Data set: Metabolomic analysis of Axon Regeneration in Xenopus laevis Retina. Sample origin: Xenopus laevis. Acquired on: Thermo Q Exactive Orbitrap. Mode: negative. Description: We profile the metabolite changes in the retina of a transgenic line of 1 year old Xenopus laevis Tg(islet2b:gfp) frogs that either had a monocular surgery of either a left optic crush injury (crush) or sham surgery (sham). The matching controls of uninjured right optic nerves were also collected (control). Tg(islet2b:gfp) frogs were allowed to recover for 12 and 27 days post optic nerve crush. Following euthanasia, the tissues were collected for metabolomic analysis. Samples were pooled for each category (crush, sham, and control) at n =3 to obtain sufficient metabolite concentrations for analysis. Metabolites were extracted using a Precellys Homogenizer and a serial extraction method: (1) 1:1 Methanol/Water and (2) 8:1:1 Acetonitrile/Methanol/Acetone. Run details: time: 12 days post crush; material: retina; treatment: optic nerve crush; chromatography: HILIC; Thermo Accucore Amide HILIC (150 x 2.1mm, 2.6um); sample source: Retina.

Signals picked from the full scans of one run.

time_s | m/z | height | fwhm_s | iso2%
184 | 198.8078 | 2.2e5 | 23 | -
184 | 168.9885 | 1.0e5 | 38 | -
184 | 90.5179 | 9.8e4 | 29 | -
184 | 220.0991 | 8.7e4 | 8 | -
184 | 257.0526 | 8.3e4 | 15 | -
184 | 173.1074 | 8.2e4 | 6 | -
184 | 169.8327 | 7.7e4 | 7 | -
185 | 196.8107 | 2.0e5 | 19 | -
185 | 164.0569 | 1.8e5 | 13 | -
185 | 91.8758 | 9.8e4 | 8 | -
185 | 218.8167 | 8.8e4 | 14 | -
185 | 220.8138 | 7.3e4 | 14 | -
185 | 339.1812 | 7.2e4 | 8 | -
185 | 220.0644 | 5.8e4 | 7 | -
186 | 138.9792 | 1.1e5 | 10 | -
186 | 203.7985 | 1.0e5 | 13 | -
187 | 923.5643 | 2.3e5 | 13 | -
188 | 789.4444 | 1.3e5 | 24 | -
188 | 234.9873 | 1.2e5 | 7 | -
188 | 185.0214 | 8.5e4 | 10 | -
189 | 260.1404 | 3.9e5 | 31 | -
189 | 246.1246 | 3.9e5 | 22 | -
189 | 90.9863 | 2.9e5 | 6 | -
189 | 386.0746 | 1.6e5 | 10 | -
189 | 509.2883 | 1.4e5 | 18 | -
189 | 228.9938 | 1.3e5 | 41 | -
189 | 130.0134 | 1.1e5 | 42 | -
190 | 90.9792 | 4.6e5 | 4 | -
190 | 232.1088 | 4.3e5 | 23 | -
190 | 165.0002 | 3.5e5 | 8 | -
190 | 156.0557 | 3.0e5 | 14 | -
190 | 207.8362 | 2.8e5 | 19 | -
190 | 249.9416 | 1.5e5 | 18 | -
190 | 105.9592 | 1.4e5 | 25 | -
190 | 236.0868 | 9.7e4 | 5 | -
190 | 328.1279 | 9.6e4 | 15 | -
190 | 164.0038 | 9.3e4 | 8 | -
190 | 925.5796 | 8.5e4 | 5 | -
190 | 91.0881 | 8.4e4 | 8 | -
190 | 336.0777 | 7.8e4 | 10 | -
190 | 81.9769 | 6.1e4 | 17 | -
191 | 87.7156 | 1.2e5 | 29 | -
191 | 118.0133 | 6.5e4 | 5 | -
191 | 142.0135 | 5.9e4 | 12 | -
192 | 178.8146 | 3.7e5 | 10 | -
192 | 205.8391 | 2.8e5 | 31 | -
192 | 221.8001 | 1.7e5 | 10 | -
192 | 173.0935 | 1.5e5 | 10 | -
192 | 223.7981 | 1.3e5 | 9 | -
192 | 145.9406 | 1.2e5 | 17 | -
192 | 98.0234 | 1.2e5 | 10 | -
192 | 209.8332 | 1.0e5 | 13 | -
192 | 194.9236 | 9.7e4 | 8 | -
192 | 287.1514 | 9.5e4 | 23 | -
192 | 265.1478 | 8.7e4 | 5 | -
192 | 879.5945 | 7.6e4 | 8 | -
192 | 877.5799 | 5.8e4 | 5 | -
193 | 212.9787 | 4.2e5 | 61 | -
193 | 162.9814 | 3.1e5 | 37 | -
193 | 204.9435 | 2.3e5 | 13 | -
193 | 176.8165 | 2.3e5 | 10 | -
193 | 157.8713 | 2.2e5 | 9 | -
193 | 123.9009 | 2.1e5 | 13 | -
193 | 189.8573 | 2.0e5 | 10 | -
193 | 125.8990 | 1.2e5 | 8 | -
193 | 180.8117 | 1.1e5 | 9 | -
193 | 139.0009 | 8.8e4 | 9 | -
193 | 172.0636 | 6.9e4 | 6 | -
194 | 117.0181 | 4.8e5 | 12 | -
194 | 107.9926 | 2.5e5 | 55 | -
194 | 87.7155 | 1.3e5 | 29 | -
194 | 789.4273 | 1.3e5 | 16 | -
194 | 181.0805 | 7.1e4 | 9 | -
195 | 172.8670 | 5.7e4 | 7 | -
196 | 187.8602 | 3.4e5 | 12 | -
196 | 188.9324 | 1.9e5 | 17 | -
196 | 878.5919 | 1.4e5 | 35 | -
196 | 157.8701 | 1.0e5 | 18 | -
196 | 137.0233 | 8.3e4 | 23 | -
196 | 191.9284 | 7.4e4 | 13 | -
198 | 164.8352 | 3.4e5 | 16 | -
198 | 180.8988 | 1.5e5 | 14 | -
198 | 90.5180 | 1.2e5 | 24 | -
198 | 91.4904 | 1.1e5 | 44 | -
199 | 90.9792 | 3.5e5 | 9 | -
199 | 91.0144 | 3.3e5 | 8 | -
199 | 159.0653 | 1.5e5 | 12 | -
199 | 87.7150 | 1.2e5 | 14 | -
199 | 214.0213 | 1.1e5 | 25 | -
199 | 158.8457 | 8.7e4 | 12 | -
199 | 145.0132 | 6.8e4 | 10 | -
200 | 235.9258 | 4.0e5 | 14 | -
200 | 850.5607 | 2.6e5 | 19 | -
200 | 197.0309 | 1.7e5 | 28 | -
200 | 142.8956 | 9.8e4 | 19 | -
200 | 848.5446 | 9.7e4 | 10 | -
201 | 87.7226 | 8.3e4 | 9 | -
201 | 182.9878 | 7.0e4 | 16 | -
202 | 135.0747 | 4.6e5 | 62 | -
202 | 145.0496 | 4.2e5 | 76 | -
202 | 117.0181 | 3.4e5 | 4 | -
202 | 131.0338 | 3.4e5 | 16 | -
202 | 144.9907 | 1.7e5 | 25 | -
203 | 91.0179 | 2.4e5 | 4 | -
203 | 851.5643 | 1.5e5 | 16 | -
203 | 774.5296 | 7.7e4 | 9 | -
203 | 992.6906 | 5.7e4 | 10 | -
204 | 776.5450 | 2.8e5 | 15 | -
204 | 804.5767 | 2.7e5 | 18 | -
204 | 91.0946 | 1.4e5 | 13 | -
204 | 185.0214 | 9.6e4 | 13 | -
205 | 195.0503 | 3.5e5 | 46 | -
205 | 244.9852 | 2.5e5 | 28 | -
205 | 156.0557 | 2.3e5 | 5 | -
205 | 234.9873 | 1.7e5 | 18 | -
205 | 789.4134 | 9.2e4 | 12 | -
205 | 259.0009 | 8.7e4 | 27 | -
206 | 824.5451 | 1.2e5 | 14 | -
206 | 149.0445 | 1.1e5 | 53 | -
206 | 162.0411 | 7.9e4 | 25 | -
206 | 103.0024 | 7.4e4 | 8 | -
206 | 90.9141 | 6.8e4 | 7 | -
207 | 87.7168 | 1.0e5 | 26 | -
207 | 993.6422 | 9.5e4 | 8 | -
207 | 119.0338 | 7.9e4 | 20 | -
207 | 115.0137 | 7.4e4 | 18 | -
208 | 526.2844 | 4.8e5 | 3 | -
208 | 92.9735 | 2.7e5 | 29 | -
208 | 265.1479 | 5.3e4 | 13 | -
209 | 160.8411 | 2.6e5 | 4 | -
209 | 128.0341 | 9.5e4 | 36 | -
209 | 287.1514 | 8.0e4 | 6 | -
209 | 193.0346 | 7.7e4 | 7 | -
210 | 802.5604 | 9.8e4 | 23 | -
210 | 91.4910 | 7.7e4 | 14 | -
211 | 311.9747 | 1.1e5 | 34 | -
211 | 137.0233 | 8.7e4 | 14 | -
211 | 165.0002 | 8.2e4 | 8 | -
211 | 171.8306 | 4.5e4 | 5 | -
212 | 255.8220 | 3.2e5 | 13 | -
212 | 140.9850 | 2.0e5 | 32 | -
212 | 138.0185 | 1.4e5 | 29 | -
212 | 259.8162 | 1.3e5 | 34 | -
212 | 203.7985 | 7.5e4 | 12 | -
212 | 73.9692 | 7.2e4 | 18 | -
213 | 172.0911 | 3.2e5 | 20 | -
213 | 169.8328 | 1.2e5 | 14 | -
213 | 87.7178 | 1.1e5 | 17 | -
213 | 789.4596 | 9.9e4 | 21 | -
213 | 91.8756 | 9.3e4 | 10 | -
214 | 87.7188 | 1.1e5 | 13 | -
214 | 168.9885 | 7.6e4 | 19 | -
215 | 157.8704 | 1.8e5 | 21 | -
215 | 155.9695 | 8.5e4 | 8 | -
215 | 142.8956 | 4.3e4 | 5 | -
216 | 878.4982 | 2.9e5 | 30 | -
216 | 94.0100 | 2.0e5 | 150 | -
216 | 133.0396 | 9.4e4 | 54 | -
217 | 172.9933 | 7.4e4 | 6 | -
218 | 789.4758 | 1.4e5 | 22 | -
218 | 502.2939 | 9.9e4 | 12 | -
218 | 160.9752 | 9.3e4 | 17 | -
218 | 219.0901 | 9.2e4 | 38 | -
218 | 147.0289 | 8.9e4 | 37 | -
218 | 221.0815 | 4.9e4 | 9 | -
220 | 293.1759 | 1.9e5 | 26 | -
220 | 236.9844 | 7.5e4 | 17 | -
220 | 239.0769 | 6.1e4 | 14 | -
222 | 527.2868 | 1.0e5 | 14 | -
223 | 478.2939 | 2.4e5 | 23 | -
223 | 138.8590 | 2.4e5 | 7 | -
223 | 526.2941 | 2.1e5 | 23 | -
223 | 94.9796 | 1.6e5 | 7 | -
223 | 245.9471 | 7.6e4 | 5 | -
224 | 164.8352 | 4.6e5 | 6 | -
224 | 157.8714 | 2.1e5 | 5 | -
224 | 206.0123 | 1.3e5 | 23 | -
224 | 118.0134 | 1.0e5 | 21 | -
225 | 170.8700 | 4.1e5 | 4 | -
225 | 192.9281 | 3.5e5 | 7 | -
225 | 172.0840 | 3.5e5 | 6 | -
225 | 189.8573 | 3.4e5 | 4 | -
225 | 187.9280 | 3.1e5 | 5 | -
225 | 176.8165 | 3.0e5 | 6 | -
225 | 172.8670 | 3.0e5 | 4 | -
225 | 221.8000 | 2.2e5 | 4 | -
225 | 156.0557 | 2.1e5 | 6 | -
225 | 135.9699 | 2.0e5 | 14 | -
225 | 191.9311 | 1.9e5 | 5 | -
225 | 142.8956 | 1.8e5 | 5 | -
225 | 177.8647 | 1.6e5 | 5 | -
225 | 165.0003 | 1.4e5 | 8 | -
225 | 97.0282 | 1.4e5 | 5 | -
225 | 191.9282 | 1.3e5 | 4 | -
225 | 670.2088 | 1.2e5 | 4 | -
225 | 225.7955 | 1.1e5 | 8 | -
225 | 206.9439 | 9.9e4 | 4 | -
225 | 192.9320 | 9.5e4 | 5 | -
225 | 422.2300 | 8.9e4 | 4 | -
225 | 179.8619 | 8.9e4 | 13 | -
225 | 173.0935 | 8.6e4 | 6 | -
225 | 181.0806 | 5.3e4 | 7 | -
225 | 175.0603 | 5.2e4 | 13 | -
225 | 197.3718 | 4.1e4 | 9 | -
226 | 180.8988 | 3.1e5 | 4 | -
226 | 145.9406 | 2.4e5 | 5 | -
226 | 125.8991 | 1.9e5 | 6 | -
226 | 231.9313 | 1.8e5 | 12 | -
226 | 258.0464 | 1.7e5 | 16 | -
226 | 203.9466 | 1.7e5 | 4 | -
226 | 194.9236 | 1.7e5 | 5 | -
226 | 125.8980 | 1.5e5 | 6 | -
226 | 130.0134 | 1.2e5 | 18 | -
226 | 105.9592 | 1.1e5 | 21 | -
226 | 264.1353 | 9.9e4 | 8 | -
226 | 479.2972 | 9.5e4 | 21 | -
226 | 182.9879 | 8.8e4 | 3 | -
226 | 145.0132 | 7.4e4 | 5 | -
226 | 287.0843 | 7.1e4 | 10 | -
226 | 172.1102 | 6.5e4 | 9 | -
226 | 144.9422 | 6.3e4 | 7 | -
226 | 172.0644 | 6.1e4 | 9 | -
226 | 287.1514 | 5.8e4 | 9 | -
226 | 552.3081 | 5.4e4 | 12 | -
226 | 209.0675 | 5.1e4 | 13 | -
228 | 92.0084 | 3.0e5 | 6 | -
228 | 90.9873 | 2.7e5 | 13 | -
228 | 527.2973 | 7.3e4 | 20 | -
228 | 180.8126 | 5.8e4 | 8 | -
229 | 90.9904 | 2.8e5 | 12 | -
229 | 157.8715 | 1.9e5 | 7 | -
229 | 87.7183 | 1.1e5 | 27 | -
229 | 87.7164 | 9.2e4 | 57 | -
229 | 90.9289 | 5.6e4 | 12 | -
230 | 90.9635 | 9.5e4 | 17 | -
230 | 789.4935 | 8.6e4 | 16 | -
230 | 615.3503 | 6.4e4 | 8 | -
231 | 588.3311 | 3.4e5 | 16 | -
232 | 172.0923 | 1.6e5 | 17 | -
232 | 565.3339 | 1.0e5 | 20 | -
233 | 157.0097 | 6.7e4 | 32 | -
234 | 87.7201 | 1.0e5 | 30 | -
235 | 568.3625 | 9.9e4 | 18 | -
235 | 452.2784 | 6.0e4 | 20 | -
236 | 297.9589 | 1.2e5 | 19 | -
236 | 209.0562 | 1.2e5 | 7 | -
236 | 91.8758 | 8.6e4 | 12 | -
236 | 155.0340 | 6.9e4 | 9 | -
236 | 146.0448 | 6.6e4 | 20 | -
237 | 68.0375 | 2.1e5 | 21 | -
237 | 615.3394 | 1.0e5 | 14 | -
237 | 880.5126 | 8.1e4 | 15 | -
238 | 309.1014 | 1.5e5 | 12 | -
238 | 157.8713 | 9.8e4 | 10 | -
238 | 127.0138 | 9.8e4 | 32 | -
238 | 83.0237 | 9.7e4 | 14 | -
238 | 73.9692 | 5.9e4 | 7 | -
238 | 81.9769 | 5.6e4 | 5 | -
239 | 564.3308 | 3.0e5 | 23 | -
239 | 103.0024 | 9.1e4 | 16 | -
239 | 590.3466 | 8.8e4 | 18 | -
239 | 141.0546 | 7.1e4 | 10 | -
239 | 68.1490 | 5.2e4 | 20 | -
240 | 87.7187 | 1.1e5 | 80 | -
240 | 119.9926 | 9.7e4 | 15 | -
240 | 161.0711 | 9.4e4 | 9 | -
241 | 87.7203 | 1.0e5 | 43 | -
241 | 313.0790 | 8.1e4 | 8 | -
244 | 87.0074 | 3.9e5 | 83 | -
244 | 117.0181 | 3.5e5 | 86 | -
244 | 138.9792 | 1.2e5 | 25 | -
244 | 162.0858 | 6.0e4 | 16 | -
244 | 144.0291 | 6.0e4 | 14 | -
245 | 159.9784 | 1.5e5 | 21 | -
245 | 614.3473 | 9.8e4 | 22 | -
246 | 128.9584 | 3.6e5 | 52 | -
246 | 172.0832 | 2.8e5 | 8 | -
246 | 267.0735 | 1.5e5 | 19 | -
246 | 219.0901 | 8.0e4 | 10 | -
247 | 166.0170 | 4.6e5 | 6 | -
247 | 156.0555 | 1.2e5 | 10 | -
248 | 186.0181 | 3.4e5 | 6 | -
248 | 789.4595 | 1.5e5 | 24 | -
248 | 129.9933 | 1.5e5 | 7 | -
249 | 160.9751 | 2.4e5 | 12 | -
249 | 187.0968 | 1.5e5 | 41 | -
249 | 102.0184 | 1.5e5 | 62 | -
249 | 121.0283 | 1.3e5 | 61 | -
249 | 128.0341 | 9.5e4 | 22 | -
249 | 133.0131 | 7.8e4 | 36 | -
250 | 91.0259 | 3.1e5 | 5 | -
250 | 90.9864 | 2.8e5 | 5 | -
250 | 115.0389 | 2.2e5 | 107 | -
250 | 182.0218 | 1.9e5 | 15 | -
250 | 131.9903 | 1.0e5 | 8 | -
250 | 157.0497 | 8.8e4 | 47 | -
250 | 227.0161 | 8.7e4 | 8 | -
250 | 244.0955 | 6.0e4 | 8 | -
250 | 162.9019 | 5.8e4 | 7 | -
250 | 197.3693 | 4.1e4 | 8 | -
251 | 71.0125 | 4.1e5 | 112 | -
251 | 91.0521 | 1.5e5 | 7 | -
251 | 172.9933 | 1.4e5 | 26 | -
251 | 789.4784 | 1.2e5 | 12 | -
251 | 264.1353 | 7.4e4 | 10 | -
251 | 87.7225 | 6.3e4 | 9 | -
251 | 171.1018 | 5.1e4 | 12 | -
252 | 113.0232 | 1.7e5 | 61 | -
252 | 134.0461 | 1.1e5 | 23 | -
252 | 130.9825 | 8.8e4 | 15 | -
252 | 115.0137 | 8.0e4 | 68 | -
253 | 90.9789 | 3.5e5 | 5 | -
253 | 158.8457 | 2.4e5 | 9 | -
253 | 91.0718 | 1.5e5 | 12 | -
253 | 90.9523 | 1.3e5 | 12 | -
253 | 144.9224 | 1.2e5 | 7 | -
253 | 149.0234 | 6.5e4 | 18 | -
254 | 169.8327 | 3.4e5 | 6 | -
254 | 140.9850 | 3.3e5 | 37 | -
254 | 159.8442 | 2.3e5 | 9 | -
254 | 148.9487 | 1.9e5 | 10 | -
254 | 253.8267 | 1.7e5 | 12 | -
254 | 236.0957 | 1.4e5 | 6 | -
254 | 90.9325 | 1.4e5 | 25 | -
254 | 128.9318 | 1.3e5 | 128 | -
254 | 256.8217 | 1.2e5 | 10 | -
254 | 196.8421 | 1.1e5 | 10 | -
254 | 90.9232 | 8.8e4 | 27 | -
255 | 258.8188 | 1.3e5 | 9 | -
255 | 87.7201 | 1.2e5 | 17 | -
255 | 131.0702 | 1.1e5 | 53 | -
255 | 261.8131 | 1.1e5 | 6 | -
255 | 91.0284 | 1.1e5 | 23 | -
255 | 129.0294 | 1.0e5 | 44 | -
255 | 91.0317 | 9.5e4 | 31 | -
255 | 119.9927 | 9.4e4 | 32 | -
255 | 130.0498 | 8.1e4 | 16 | -
255 | 90.9144 | 7.6e4 | 66 | -
255 | 181.0806 | 6.4e4 | 23 | -
256 | 293.1144 | 1.7e5 | 9 | -
256 | 299.8662 | 7.0e4 | 17 | -
257 | 200.8048 | 4.7e5 | 41 | -
257 | 172.8670 | 4.5e5 | 10 | -
257 | 249.9416 | 3.9e5 | 6 | -
257 | 182.8959 | 3.6e5 | 9 | -
257 | 203.8438 | 3.3e5 | 6 | -
257 | 602.3020 | 2.7e5 | 10 | -
257 | 223.8490 | 2.6e5 | 13 | -
257 | 232.1088 | 2.4e5 | 15 | -
257 | 163.8460 | 2.2e5 | 15 | -
257 | 161.8489 | 2.0e5 | 6 | -
257 | 126.8798 | 1.9e5 | 5 | -
257 | 556.3176 | 1.7e5 | 22 | -
257 | 381.1599 | 1.7e5 | 16 | -
257 | 211.8303 | 1.6e5 | 14 | -
257 | 179.8410 | 1.5e5 | 20 | -
257 | 195.8050 | 1.5e5 | 13 | -
257 | 530.3019 | 1.4e5 | 17 | -
257 | 157.8620 | 1.4e5 | 5 | -
257 | 168.9885 | 1.2e5 | 8 | -
257 | 181.0359 | 1.1e5 | 9 | -
257 | 189.8573 | 7.5e4 | 6 | -
257 | 146.0448 | 6.3e4 | 18 | -
257 | 141.0546 | 5.7e4 | 12 | -
258 | 217.8650 | 3.3e5 | 4 | -
258 | 203.9466 | 1.8e5 | 14 | -
258 | 187.9280 | 1.7e5 | 4 | -
258 | 127.0389 | 1.4e5 | 43 | -
258 | 101.0231 | 1.4e5 | 73 | -
258 | 297.8690 | 1.1e5 | 12 | -
258 | 789.4653 | 1.1e5 | 14 | -
258 | 528.2862 | 1.0e5 | 12 | -
258 | 165.8356 | 9.3e4 | 14 | -
259 | 188.9324 | 4.4e5 | 6 | -
259 | 138.8590 | 3.7e5 | 13 | -
259 | 166.8322 | 3.1e5 | 14 | -
259 | 145.9406 | 2.7e5 | 7 | -
259 | 155.8732 | 2.6e5 | 14 | -
259 | 179.9020 | 2.2e5 | 14 | -
259 | 156.0557 | 1.8e5 | 18 | -
259 | 194.9236 | 1.7e5 | 6 | -
259 | 191.9285 | 1.2e5 | 6 | -
259 | 194.9146 | 1.1e5 | 9 | -
259 | 87.7207 | 1.0e5 | 12 | -
259 | 287.0842 | 9.8e4 | 21 | -
259 | 570.2841 | 8.7e4 | 20 | -
259 | 128.8769 | 7.8e4 | 8 | -
259 | 127.8962 | 7.5e4 | 9 | -
259 | 174.0876 | 7.4e4 | 15 | -
259 | 182.9878 | 7.3e4 | 23 | -
259 | 202.9482 | 5.2e4 | 6 | -
260 | 125.8991 | 2.1e5 | 10 | -
260 | 81.9769 | 1.7e5 | 46 | -
260 | 126.9792 | 1.7e5 | 22 | -
260 | 125.8979 | 1.6e5 | 13 | -
260 | 181.8991 | 1.2e5 | 12 | -
260 | 991.7521 | 8.1e4 | 13 | -
260 | 142.8956 | 7.9e4 | 14 | -
260 | 187.8602 | 7.5e4 | 12 | -
261 | 90.9790 | 3.1e5 | 13 | -
